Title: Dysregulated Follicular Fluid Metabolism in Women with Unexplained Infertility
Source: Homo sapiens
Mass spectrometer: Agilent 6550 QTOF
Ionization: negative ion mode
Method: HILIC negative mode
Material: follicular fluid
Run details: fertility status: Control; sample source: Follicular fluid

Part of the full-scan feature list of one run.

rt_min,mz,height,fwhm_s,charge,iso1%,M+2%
19.50,327.1870,1.3e3,23,-,-,-
19.50,558.1911,8.9e2,215,-,-,-
19.50,578.9887,7.1e2,26,-,-,-
19.50,751.0044,7.0e2,46,-,-,-
19.50,636.9973,7.0e2,37,-,-,-
19.50,139.0001,6.7e2,54,-,-,-
19.50,572.9938,6.6e2,45,-,-,-
19.50,685.0056,6.6e2,8,-,-,-
19.50,499.3530,6.4e2,52,-,-,-
19.50,415.1381,6.1e2,22,-,-,-
19.50,390.3039,6.0e2,71,-,-,-
19.50,878.9934,5.8e2,23,-,-,-
19.50,566.9986,5.6e2,19,-,-,-
19.50,773.5495,5.1e2,16,-,-,-
19.52,318.0520,1.1e3,54,-,-,-
19.52,678.9815,7.5e2,36,-,-,-
19.52,588.9866,7.4e2,22,-,-,-
19.52,445.1658,6.5e2,20,-,-,-
19.52,351.0863,6.3e2,23,-,-,-
19.52,851.0092,6.1e2,20,-,-,-
19.52,947.0095,5.1e2,23,-,-,-
19.55,361.0934,1.2e3,152,-,-,-
19.55,362.1279,1.2e3,88,-,-,-
19.55,509.0478,1.1e3,34,-,-,-
19.55,646.2308,7.5e2,158,-,-,-
19.55,574.9967,7.4e2,12,-,-,-
19.55,806.9993,7.3e2,43,-,-,-
19.55,433.1587,7.0e2,13,-,-,-
19.55,785.0042,7.0e2,44,-,-,-
19.55,771.0060,6.9e2,41,-,-,-
19.55,513.1675,6.3e2,58,-,-,-
19.55,823.0026,5.4e2,16,-,-,-
19.55,152.8788,5.2e2,55,-,-,-
19.60,752.9936,8.1e2,44,-,-,-
19.60,560.9888,7.9e2,34,-,-,-
19.60,617.0496,7.8e2,23,-,-,-
19.60,119.0134,7.8e2,78,-,-,-
19.60,374.0771,7.4e2,16,-,-,-
19.60,586.9978,7.2e2,65,-,-,-
19.60,895.0041,6.5e2,47,-,-,-
19.60,844.9938,6.4e2,29,-,-,-
19.60,759.0031,6.3e2,54,-,-,-
19.60,193.0496,6.3e2,29,-,-,-
19.60,931.0051,6.2e2,54,-,-,-
19.60,847.6295,6.0e2,50,-,-,-
19.60,843.0040,5.9e2,16,-,-,-
19.60,921.0074,5.8e2,90,-,-,-
19.60,632.9970,5.7e2,42,-,-,-
19.60,662.9826,5.4e2,27,-,-,-
19.60,910.9984,5.3e2,16,-,-,-
19.60,377.0741,5.1e2,16,-,-,-
19.60,562.9919,5.0e2,43,-,-,-
19.64,330.0778,1.4e3,123,-,-,-
19.64,624.9930,7.9e2,80,-,-,-
19.64,620.9943,7.9e2,83,-,-,-
19.64,640.9859,7.4e2,57,-,-,-
19.64,340.0341,7.3e2,24,-,-,-
19.64,114.9303,7.1e2,60,-,-,-
19.64,769.0012,6.8e2,34,-,-,-
19.64,472.1612,6.8e2,72,-,-,-
19.64,821.0009,6.5e2,72,-,-,-
19.64,190.9932,6.2e2,63,-,-,-
19.64,391.0944,6.1e2,12,-,-,-
19.64,948.9988,5.8e2,38,-,-,-
19.64,967.0136,5.4e2,31,-,-,-
19.67,401.1235,1.0e3,211,-,-,-
19.67,596.9813,7.4e2,51,-,-,-
19.67,809.0064,7.3e2,28,-,-,-
19.67,664.9926,6.8e2,44,-,-,-
19.67,749.0033,6.2e2,34,-,-,-
19.67,171.0136,6.1e2,25,-,-,-
19.67,695.0019,5.9e2,22,-,-,-
19.67,598.9887,5.4e2,57,-,-,-
19.67,979.0067,4.9e2,28,-,-,-
19.67,995.0097,4.6e2,25,-,-,-
19.71,819.0012,8.0e2,60,-,-,-
19.71,766.9994,7.7e2,65,-,-,-
19.71,409.2608,7.4e2,57,-,-,-
19.71,656.9938,7.3e2,60,-,-,-
19.71,681.0063,7.1e2,46,-,-,-
19.71,740.9801,6.8e2,20,-,-,-
19.71,696.9966,6.6e2,49,-,-,-
19.71,128.9957,6.5e2,50,-,-,-
19.71,242.9805,6.2e2,39,-,-,-
19.71,535.3279,6.0e2,31,-,-,-
19.71,726.9976,6.0e2,33,-,-,-
19.71,474.1612,5.5e2,25,-,-,-
19.77,443.1602,1.1e3,130,-,-,-
19.77,268.7934,7.6e2,91,-,-,-
19.77,277.0439,7.4e2,66,-,-,-
19.77,704.9939,7.3e2,110,-,-,-
19.77,383.1686,7.2e2,29,-,-,-
19.77,821.6130,7.1e2,158,-,-,-
19.77,442.0914,6.5e2,16,-,-,-
19.77,803.0004,6.4e2,42,-,-,-
19.77,372.1264,6.4e2,54,-,-,-
19.77,501.1681,6.2e2,55,-,-,-
19.77,838.9982,6.0e2,23,-,-,-
19.77,564.9800,5.6e2,32,-,-,-
19.77,843.0157,5.5e2,16,-,-,-
19.77,861.0096,5.1e2,25,-,-,-
19.77,988.9964,4.9e2,18,-,-,-
19.82,251.0290,1.7e3,202,-,-,-
19.82,813.0141,7.5e2,42,-,-,-
19.82,710.0849,7.1e2,45,-,-,-
19.82,542.9899,7.0e2,38,-,-,-
19.82,773.5535,6.6e2,28,-,-,-
19.82,109.0263,6.0e2,41,-,-,-
19.82,875.0003,5.9e2,37,-,-,-
19.82,899.0114,5.5e2,16,-,-,-
19.82,488.9931,5.4e2,37,-,-,-
19.82,937.0040,5.3e2,34,-,-,-
19.82,556.2074,5.2e2,20,-,-,-
19.82,428.1536,4.9e2,34,-,-,-
19.82,552.9965,4.9e2,34,-,-,-
19.84,386.1357,9.0e2,76,-,-,-
19.84,699.0116,7.9e2,30,-,-,-
19.84,360.0936,7.3e2,17,-,-,-
19.84,638.9881,7.1e2,26,-,-,-
19.84,360.1236,7.0e2,35,-,-,-
19.84,841.0085,6.8e2,60,-,-,-
19.84,891.0085,5.8e2,50,-,-,-
19.89,182.9832,1.1e3,74,-,-,-
19.89,138.0155,7.1e2,84,-,-,-
19.89,789.0064,6.8e2,29,-,-,-
19.89,465.2900,6.2e2,45,-,-,-
19.89,969.0159,6.0e2,31,-,-,-
19.89,432.1310,5.6e2,28,-,-,-
19.89,981.0116,5.5e2,36,-,-,-
19.94,509.0416,1.2e3,63,-,-,-
19.94,849.6425,1.0e3,96,-,-,-
19.94,731.0032,7.7e2,118,-,-,-
19.94,670.9992,7.7e2,40,-,-,-
19.94,375.0954,7.5e2,73,-,-,-
19.94,442.1332,6.9e2,39,-,-,-
19.94,875.0109,6.3e2,41,-,-,-
19.94,626.9974,6.3e2,39,-,-,-
19.94,658.9966,6.1e2,34,-,-,-
19.94,263.0462,6.0e2,25,-,-,-
19.94,540.9885,5.6e2,14,-,-,-
19.94,612.9749,5.4e2,21,-,-,-
20.00,606.9945,8.0e2,76,-,-,-
20.00,719.0032,6.7e2,20,-,-,-
20.00,421.2979,5.4e2,34,-,-,-
20.00,323.0982,5.4e2,17,-,-,-
20.02,126.0262,1.0e3,80,-,-,-
20.02,389.1059,9.9e2,34,-,-,-
20.02,479.1644,6.5e2,39,-,-,-
20.02,717.4923,6.0e2,36,-,-,-
20.02,401.0698,5.8e2,39,-,-,-
20.02,524.9860,5.7e2,16,-,-,-
20.02,951.0014,4.8e2,20,-,-,-
20.05,528.2079,6.2e2,18,-,-,-
20.05,977.0109,6.0e2,39,-,-,-
20.05,987.0237,5.5e2,20,-,-,-
20.05,594.9985,4.8e2,27,-,-,-
20.10,369.1166,7.9e2,26,-,-,-
20.10,449.1634,7.1e2,179,-,-,-
20.10,403.1299,6.2e2,14,-,-,-
20.10,384.1279,6.1e2,42,-,-,-
20.10,991.0189,5.3e2,61,-,-,-
20.16,323.0231,1.0e3,22,-,-,-
20.16,528.2134,8.2e2,58,-,-,-
20.16,323.0662,6.4e2,25,-,-,-
20.16,415.1355,5.5e2,24,-,-,-
20.20,327.1839,1.1e3,36,-,-,-
20.20,705.0005,7.9e2,18,-,-,-
20.20,742.9833,7.7e2,14,-,-,-
20.20,488.1548,7.1e2,62,-,-,-
20.20,686.9957,7.0e2,28,-,-,-
20.20,572.9946,6.8e2,17,-,-,-
20.20,573.2352,6.6e2,47,-,-,-
20.20,383.1678,6.6e2,18,-,-,-
20.20,765.0155,6.2e2,29,-,-,-
20.20,193.0485,5.6e2,26,-,-,-
20.24,570.9933,6.4e2,19,-,-,-
20.24,973.0064,6.1e2,11,-,-,-
20.24,445.1657,6.0e2,29,-,-,-
20.29,485.1720,1.1e3,29,-,-,-
20.29,389.1097,1.0e3,103,-,-,-
20.29,514.1971,7.5e2,28,-,-,-
20.29,646.9784,7.5e2,28,-,-,-
20.29,886.9998,6.3e2,92,-,-,-
20.29,544.1967,5.7e2,55,-,-,-
20.29,391.0946,5.7e2,22,-,-,-
20.33,792.9867,8.5e2,26,-,-,-
20.33,913.0126,6.5e2,56,-,-,-
20.33,351.0856,6.2e2,23,-,-,-
20.38,370.1122,7.4e2,27,-,-,-
20.38,310.1680,7.0e2,22,-,-,-
20.38,876.9926,6.9e2,40,-,-,-
20.42,718.9917,1.2e3,64,-,-,-
20.42,816.9991,1.0e3,107,-,-,-
20.42,784.9977,1.0e3,60,-,-,-
20.42,706.9918,9.3e2,17,-,-,-
20.42,852.9980,8.9e2,84,-,-,-
20.42,942.9966,8.5e2,23,-,-,-
20.42,372.1061,8.0e2,22,-,-,-
20.42,358.0821,6.9e2,27,-,-,-
20.46,686.9946,1.2e3,53,-,-,-
